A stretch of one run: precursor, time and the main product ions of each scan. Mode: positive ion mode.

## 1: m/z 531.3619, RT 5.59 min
10-100%: [153.128,161.135,171.139,137.135,179.145,135.119,154.134,133.104,81.071,180.147,95.087,181.156,163.152]
0-10%: [162.138,69.071,111.118,119.090,120.093,69.937,197.162,99.081,108.095,121.101,151.142,97.099,105.075,107.085,347.982]

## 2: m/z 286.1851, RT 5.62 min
10-100%: [175.062,186.057,146.062,174.054,188.070,176.066,130.063,189.080,201.092,159.073,129.098,203.095,212.108,256.130,162.059,99.081,214.090,269.039,158.063,172.075,187.066]
0-10%: [202.083,228.105,185.096,147.063,284.341,145.999]

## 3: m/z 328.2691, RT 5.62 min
10-100%: [326.248,172.074,159.070,246.111,184.072,186.095,185.081]
0-10%: [245.094,173.092,191.040,263.113,175.073,185.018,227.086,181.996]

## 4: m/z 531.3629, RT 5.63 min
10-100%: [153.128,181.157,199.169,135.119,161.132,171.139,163.149,123.115,95.087,155.142,83.046,125.103,136.122,109.094,197.149]
0-10%: [97.066,139.143,154.130,335.352,528.305,112.087,138.152,283.241,358.197,108.088,301.089,205.121,327.301]

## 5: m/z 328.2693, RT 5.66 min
10-100%: [326.247,172.074,184.077,159.069,185.085,173.085,192.028,186.101,213.106,170.066]
0-10%: [146.035,168.085,257.263,204.811,226.040,228.124,178.029,309.156]

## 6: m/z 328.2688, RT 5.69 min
10-100%: [328.264,326.249,184.078,172.075,159.070]
0-10%: [184.206,190.041,185.089,146.061,168.078,174.113,245.103,186.226,186.095,241.078,173.080,270.194,160.069]

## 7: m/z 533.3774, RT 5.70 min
10-100%: [181.159,153.128,163.152,171.139,199.170,135.120,164.152]
0-10%: [200.168,182.164,93.072,109.103,172.145,95.087,101.061,265.757,154.131,129.118,157.131,83.081,463.257,531.383,136.122,111.121,111.078,107.084,115.083,271.198,108.089]

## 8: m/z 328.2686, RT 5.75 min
10-100%: [326.246,227.086,172.078,160.080,175.053,185.045,184.058,159.066,203.018,146.061,186.090,169.071,199.075,153.036,191.049]
0-10%: [256.181]

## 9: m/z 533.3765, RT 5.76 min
10-100%: [153.130,181.159,199.168,163.150,171.137,135.121,107.085,97.069,164.153,172.144]
0-10%: [182.178,109.101,200.160,94.064,250.087,155.140,89.004,81.066,125.096,183.159,115.021,139.117,115.117,137.942,149.127,95.085,167.145,209.121]

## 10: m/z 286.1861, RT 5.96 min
10-100%: [286.182,175.061,186.055,188.067,159.071,147.067,284.336,187.052,146.058,189.075,200.072,130.063,230.189]
0-10%: [228.105,201.079,241.236,202.083,174.074,170.066,198.107]

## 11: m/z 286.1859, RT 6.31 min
10-100%: [186.055,175.065,188.072,273.213,202.086,146.061,201.084,160.077,176.072,272.206,131.047,130.067,260.196,157.108,200.068,246.192,164.061,184.075]
0-10%: [158.060,187.057,147.064,174.083,214.108,228.231,284.294,159.070,117.054,258.192]

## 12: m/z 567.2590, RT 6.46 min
10-100%: [294.062,368.353,567.254,369.355,109.105,111.118,69.071,284.165,168.003,311.284,288.190,295.069]
0-10%: [397.153,191.188,270.181,238.010,265.257,137.135,149.135,197.131,199.168,312.190,327.036,211.042,266.256,283.274,290.094,312.291]

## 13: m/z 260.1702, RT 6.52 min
10-100%: [260.167,175.065,176.069]
0-10%: [188.066,159.062,189.080,98.106,186.051]

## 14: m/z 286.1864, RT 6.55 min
10-100%: [186.057,286.184,175.062,188.075,146.062,187.061,147.059,189.071,202.089,214.089,174.058,284.293]
0-10%: [270.190,198.089,177.069,176.061,237.135,159.062,244.175,190.089,200.069,230.162]

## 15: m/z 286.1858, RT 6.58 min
10-100%: [186.056,175.062,284.296,146.060,188.074,202.084,118.069,132.084,131.068,147.067,148.065,184.074,109.105,159.062,189.080]
0-10%: [201.084,215.098,140.053,187.052,284.207]

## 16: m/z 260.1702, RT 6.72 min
10-100%: [175.065,147.066,176.064,146.060,159.067,186.056,144.041,201.078,200.067]
0-10%: [188.099,202.091,258.152,136.076]

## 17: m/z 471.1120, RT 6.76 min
10-100%: [172.117,311.298,368.355,116.056,468.442,329.322,369.363,81.072]
0-10%: [469.519,312.299,286.041,249.271,328.323,102.091,85.068,469.342,289.204,370.349,427.273,312.189,394.375,451.303,197.973]

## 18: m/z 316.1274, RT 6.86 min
10-100%: [260.060,314.209,175.062,189.071,154.018,261.057,197.077,161.086,300.089,196.072]
0-10%: [167.037,140.023,141.020,146.060,188.068,176.069,198.089,91.041,160.076,187.069,258.194,262.044,304.088,123.079,152.028,186.055,115.055,119.085]

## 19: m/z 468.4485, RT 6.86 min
10-100%: [368.352,311.295,328.320,369.357,448.287,116.053,425.340,370.360,95.087]
0-10%: [89.058,85.068,265.112,192.186,249.252,301.117,225.149,312.295,313.259,172.117,465.425,169.111,227.219,420.317,452.291,427.324,102.091,426.271]

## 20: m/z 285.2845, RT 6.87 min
10-100%: [186.055,175.062,147.071,185.078,173.082,176.071,187.061,200.070,159.070,146.066]
0-10%: [95.087,117.087,238.885,170.066,201.078,174.053,160.101,185.973,214.089,82.056]

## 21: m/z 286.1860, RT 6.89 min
10-100%: [186.056,175.065,184.077,188.070,146.066,176.065,147.071,202.084]
0-10%: [130.063,189.075,200.075,240.237,158.059,76.078,170.058,243.130,270.195,174.052,215.098,214.090,155.085,201.075,172.075,240.099]

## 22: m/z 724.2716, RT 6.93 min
10-100%: [683.232,684.236,685.228,667.200,686.236,399.077]
0-10%: [669.198,415.111,359.042,549.216,721.357,241.196,279.116,627.176,403.106,382.081,335.026,668.207,333.042,315.024,722.342,183.021,579.519,307.075,381.055,223.060,286.188,435.135]

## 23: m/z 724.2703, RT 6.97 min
10-100%: [683.232,684.236,685.227,686.232]
0-10%: [667.198,279.119,415.111,333.040,627.173,359.043,685.434,721.357,722.342,400.088,669.198,417.121,403.106,383.066,249.090,549.228,689.354,319.146,301.151,351.056,215.042,579.350,611.134,264.086]

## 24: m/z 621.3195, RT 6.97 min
10-100%: [509.181,453.121,223.051,279.119,297.137,286.181,511.188,280.150,565.255,224.063,271.201,222.946,335.172,159.079,336.186,123.108,281.106]
0-10%: [618.493,147.017,283.102,213.164,193.040,215.149,147.118,397.059,340.366,454.124,173.130]

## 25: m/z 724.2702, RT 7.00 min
10-100%: [683.232,685.235,684.237,667.206,668.206]
0-10%: [686.233,669.204,415.105,241.197,361.041,279.115,359.039,309.179,332.058,381.070,315.057,349.041,223.075,236.949,333.040,627.165,610.377,239.142,299.826,316.223,401.100,596.085,683.847]

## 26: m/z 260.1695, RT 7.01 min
10-100%: [260.167,175.063]
0-10%: [188.073,176.070,187.114,245.165,258.171,202.089,233.840,147.067,128.043,146.068,104.058,186.048]

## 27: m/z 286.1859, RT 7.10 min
10-100%: [186.056,286.182,175.065,188.071,176.066,200.074,146.059,174.057,130.063,202.081]
0-10%: [187.064,159.062,197.883,160.069,284.286,198.090,115.055,215.098,170.058,172.075,284.121,119.068,156.078,214.095,144.049,140.046,189.067,145.060]

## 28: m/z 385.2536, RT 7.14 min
10-100%: [273.121,160.996,102.013,274.122]
0-10%: [275.116,118.973,231.093,162.995,161.997,103.013,77.020]

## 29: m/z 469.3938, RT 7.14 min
10-100%: [172.117,286.025,116.055,122.106,171.114,173.121,328.303,268.025,427.290,246.190,253.139]

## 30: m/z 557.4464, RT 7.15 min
10-100%: [302.177,211.143,555.355,175.064,494.295,279.200,418.333,554.410,271.175,209.119,513.061,554.876,188.073,319.266,199.167]

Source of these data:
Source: Pseudomonas aeruginosa
Instrument: microTOF LC
Extract: ethyl acetate/methanol
Strain: PA14
Genotype: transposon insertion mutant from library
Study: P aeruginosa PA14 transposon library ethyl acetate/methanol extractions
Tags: proteomics
